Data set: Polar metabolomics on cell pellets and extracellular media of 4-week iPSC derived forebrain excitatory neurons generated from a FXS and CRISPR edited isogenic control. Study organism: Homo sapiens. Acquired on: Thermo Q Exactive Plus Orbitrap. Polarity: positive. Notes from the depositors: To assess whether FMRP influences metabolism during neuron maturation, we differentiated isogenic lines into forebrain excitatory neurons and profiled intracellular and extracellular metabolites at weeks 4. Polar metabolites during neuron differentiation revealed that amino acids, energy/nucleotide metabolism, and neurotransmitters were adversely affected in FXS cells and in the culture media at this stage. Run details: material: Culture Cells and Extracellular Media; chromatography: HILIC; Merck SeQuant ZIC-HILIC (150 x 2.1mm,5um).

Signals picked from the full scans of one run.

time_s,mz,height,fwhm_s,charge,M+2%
351,111.092,1.3e6,16,-,-
351,118.087,1.3e6,7,-,-
351,104.071,9.3e5,16,-,-
353,74.097,5.9e6,16,-,-
353,100.112,1.0e6,20,-,-
353,227.079,6.0e5,9,-,-
354,283.070,1.0e6,17,-,-
354,249.061,8.8e5,14,1,-
355,139.050,5.7e6,11,1,-
357,127.087,8.5e5,6,-,-
361,88.076,4.0e6,21,-,-
363,131.118,2.2e6,26,-,-
363,98.072,7.0e5,54,-,-
364,127.087,9.4e5,39,-,-
366,111.092,1.6e6,13,-,-
366,125.071,6.2e5,59,-,-
370,128.954,9.6e5,16,-,-
373,113.108,3.3e6,40,-,-
373,111.092,1.5e6,7,-,-
373,276.196,6.8e5,56,1,-
376,72.081,1.7e7,4,1,-
377,139.123,9.0e5,79,-,-
379,111.092,1.5e6,9,1,-
379,104.071,1.4e6,37,-,-
379,100.113,1.2e6,24,-,-
380,222.116,6.2e6,19,1,3
380,171.113,2.9e6,54,1,-
380,129.102,1.5e6,14,-,-
380,115.087,6.3e5,16,-,-
381,119.084,1.4e6,9,-,-
381,118.081,1.1e6,13,-,-
381,156.077,1.0e6,19,-,-
381,339.195,6.4e5,14,-,-
383,86.097,5.5e6,6,-,-
383,162.050,1.8e6,14,1,-
383,80.050,1.2e6,16,-,-
384,118.087,3.9e8,11,1,-
384,72.081,1.6e8,6,1,-
384,119.090,2.2e7,13,1,-
384,73.085,8.0e6,11,1,-
384,159.113,5.4e6,11,1,-
384,96.081,1.3e6,16,1,-
384,374.213,6.7e5,9,1,-
384,298.161,6.2e5,13,1,-
386,70.066,1.4e6,4,-,-
386,123.103,1.0e6,13,-,-
387,72.081,1.4e8,10,1,-
389,119.084,1.4e6,9,-,-
390,111.092,1.3e6,31,-,-
390,308.134,1.0e6,18,1,-
391,116.071,8.0e8,6,-,-
391,70.066,4.1e7,6,-,-
391,117.068,2.9e6,6,-,-
393,118.077,3.7e6,16,-,-
393,337.179,1.7e6,21,-,-
394,138.053,2.7e6,13,-,-
394,250.051,1.4e6,17,-,-
394,390.148,7.9e5,10,-,-
394,116.053,6.3e5,17,-,-
396,368.167,5.8e6,9,1,12
396,234.077,3.6e6,30,-,-
396,160.035,3.1e6,10,-,-
396,244.098,1.0e6,18,-,-
396,310.107,9.6e5,11,-,-
397,70.066,8.7e7,7,1,-
397,121.088,3.2e6,16,-,-
397,483.229,7.7e5,9,1,-
397,71.063,6.5e5,16,-,-
397,231.134,6.0e5,14,-,-
398,116.071,1.6e9,14,1,-
398,117.074,9.0e7,17,1,1
398,157.097,9.3e6,17,1,-
398,182.092,1.1e6,16,-,-
398,192.576,9.5e5,9,-,-
398,384.144,8.5e5,11,-,-
400,70.066,8.1e7,7,1,-
401,116.067,1.2e7,13,-,-
401,116.080,2.6e6,8,-,-
401,262.077,1.9e6,14,1,-
401,98.060,9.5e5,17,-,-
401,327.158,6.4e5,18,-,-
403,117.068,5.5e6,8,-,-
403,116.062,3.8e6,10,-,-
403,116.076,3.6e6,16,-,-
403,116.111,2.1e6,14,-,-
403,117.077,2.0e6,17,-,-
403,501.166,7.8e5,26,-,-
404,116.067,1.0e7,13,-,-
404,355.146,8.0e5,11,1,-
406,70.066,4.4e7,6,-,-
406,123.044,1.9e6,13,-,-
407,182.081,1.7e7,14,1,-
407,136.076,4.7e6,13,-,-
407,165.055,4.4e6,13,1,-
407,113.108,2.9e6,24,-,-
407,119.049,1.0e6,13,-,-
407,147.044,9.4e5,13,-,-
407,258.067,7.4e5,17,-,-
407,257.073,7.0e5,21,-,-
408,84.045,2.2e6,7,-,-
408,188.101,6.3e5,13,-,-
410,117.068,1.7e6,6,-,-
410,479.185,1.3e6,18,-,-
410,218.105,1.1e6,13,-,-
410,218.124,9.2e5,16,-,-
410,241.093,7.3e5,18,-,-
413,218.114,1.7e8,16,1,1
413,240.095,6.9e7,20,1,1
413,457.202,1.1e7,17,1,3
413,201.087,9.2e6,16,1,-
413,256.069,8.9e6,21,-,-
413,435.220,8.2e6,14,1,-
413,74.097,8.0e6,26,-,-
413,130.050,7.6e6,14,1,-
413,147.076,6.8e6,16,1,-
413,72.081,5.2e6,33,-,-
413,219.111,1.7e6,14,-,-
413,184.061,1.6e6,16,-,-
413,200.103,1.3e6,14,-,-
413,90.092,9.9e5,51,-,-
414,84.045,2.5e6,9,1,-
415,70.066,6.3e6,9,-,-
415,163.116,1.8e6,4,-,-
417,117.074,4.7e6,9,-,-
417,171.149,3.1e6,186,-,-
420,122.081,8.2e6,14,1,-
420,104.071,1.3e6,27,1,-
421,111.092,1.6e6,10,-,-
423,162.113,1.3e8,11,1,1
424,131.118,1.7e6,27,-,-
425,162.118,7.7e5,10,-,-
425,164.067,7.6e5,26,1,14
427,128.954,1.0e6,10,-,-
427,123.041,9.6e5,29,1,18
430,88.076,4.3e6,9,-,-
430,100.113,8.4e5,13,-,-
431,166.053,1.1e6,14,1,-
436,470.144,6.8e5,6,-,-
437,255.101,1.4e6,10,1,5
441,212.095,2.1e7,20,1,5
441,294.118,5.8e6,10,1,2
441,380.166,3.2e6,10,1,3
441,168.077,1.2e6,13,1,-
446,72.081,3.3e6,12,-,-
446,158.154,7.3e5,26,1,-
449,116.071,1.0e7,21,-,-
449,239.106,2.4e6,19,1,-
449,90.092,6.8e5,20,-,-
450,111.092,1.8e6,32,-,-
450,123.056,1.7e6,50,-,-
450,139.123,8.9e5,22,-,-
451,205.068,1.4e6,11,1,-
453,97.077,7.6e5,14,-,-
457,74.061,3.2e6,6,-,-
457,102.055,2.9e6,4,-,-
459,111.092,1.7e6,13,-,-
459,131.118,1.5e6,17,-,-
460,164.029,2.3e6,17,-,-
460,110.072,1.5e6,9,-,-
461,203.053,2.4e6,13,1,3
461,244.098,2.2e6,14,1,5
461,391.102,1.3e6,11,1,-
463,234.077,9.9e6,16,1,4
463,380.151,1.0e6,10,1,12
463,214.067,9.1e5,13,1,20
463,146.081,7.9e5,14,-,-
464,120.066,1.5e8,11,1,1
464,102.055,3.2e7,7,1,1
464,121.069,6.7e6,11,1,1
464,118.087,4.5e6,6,-,-
464,86.061,2.5e6,6,-,-
464,217.062,1.3e6,9,-,-
464,97.077,1.2e6,28,1,-
464,84.045,1.1e6,13,-,-
464,161.092,1.1e6,10,-,-
464,75.064,9.8e5,11,-,-
464,195.080,6.0e5,9,-,-
464,98.061,5.9e5,13,-,-
466,72.081,4.2e6,14,-,-
466,106.087,1.4e6,7,-,-
467,131.118,1.8e6,9,-,-
467,132.077,1.2e6,4,-,-
467,111.075,1.2e6,4,-,-
469,74.061,3.0e7,11,-,-
469,118.087,5.0e6,110,-,-
469,250.051,1.7e6,37,-,-
469,100.113,9.2e5,34,-,-
470,132.066,4.1e7,13,1,1
470,86.061,4.2e6,10,1,-
470,133.069,2.1e6,13,1,4
470,114.055,8.5e5,14,-,-
471,70.066,7.7e5,30,-,-
473,156.077,2.0e8,14,1,-
473,110.072,5.0e7,20,1,-
473,113.108,3.8e6,72,-,-
473,132.077,3.4e6,10,1,-
473,83.061,3.1e6,23,1,-
473,157.074,2.3e6,17,1,-
473,95.061,2.0e6,23,-,-
473,162.097,2.0e6,17,-,-
